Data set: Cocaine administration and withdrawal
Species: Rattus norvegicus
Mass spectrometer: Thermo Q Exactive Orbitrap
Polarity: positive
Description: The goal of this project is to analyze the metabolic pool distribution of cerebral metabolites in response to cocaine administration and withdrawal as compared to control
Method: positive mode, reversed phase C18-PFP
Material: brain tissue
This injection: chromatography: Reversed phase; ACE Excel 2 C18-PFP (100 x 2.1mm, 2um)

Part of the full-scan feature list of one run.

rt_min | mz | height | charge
4.94 | 374.5 | 1.3e5 | -
4.97 | 209.2 | 5.1e5 | 1
4.99 | 179.2 | 8.0e5 | -
4.99 | 468.1 | 5.5e5 | 1
5.00 | 498.1 | 1.2e5 | 1
5.05 | 300.1 | 2.4e5 | 1
5.07 | 165.0 | 1.5e5 | -
5.07 | 330.1 | 3.2e5 | -
5.07 | 234.0 | 1.9e5 | -
5.07 | 335.3 | 1.3e5 | -
5.07 | 239.2 | 1.2e5 | -
5.08 | 217.1 | 2.0e5 | -
5.09 | 306.2 | 6.5e6 | 1
5.09 | 289.1 | 1.0e6 | 1
5.09 | 311.3 | 3.9e5 | 1
5.09 | 288.4 | 2.6e5 | -
5.09 | 334.0 | 1.6e5 | -
5.09 | 196.8 | 1.2e5 | -
5.10 | 284.0 | 1.6e5 | -
5.11 | 262.0 | 6.6e5 | 1
5.11 | 245.1 | 2.7e5 | -
5.11 | 267.2 | 1.2e5 | -
5.12 | 540.1 | 3.9e5 | 1
5.12 | 570.1 | 1.3e5 | 1
5.14 | 246.0 | 5.2e5 | 1
5.14 | 277.8 | 3.4e5 | 1
5.14 | 229.2 | 2.4e5 | 1
5.14 | 283.2 | 1.6e5 | -
5.15 | 260.0 | 2.3e5 | -
5.16 | 354.2 | 3.2e5 | 1
5.16 | 359.3 | 1.6e5 | -
5.17 | 324.4 | 2.3e6 | 1
5.17 | 323.5 | 4.1e5 | -
5.17 | 346.3 | 1.9e5 | 1
5.17 | 647.2 | 1.2e5 | 1
5.19 | 332.1 | 7.9e5 | 1
5.19 | 337.3 | 3.4e5 | 1
5.19 | 235.2 | 1.9e5 | -
5.19 | 612.3 | 1.2e5 | 1
5.20 | 426.2 | 3.7e5 | 1
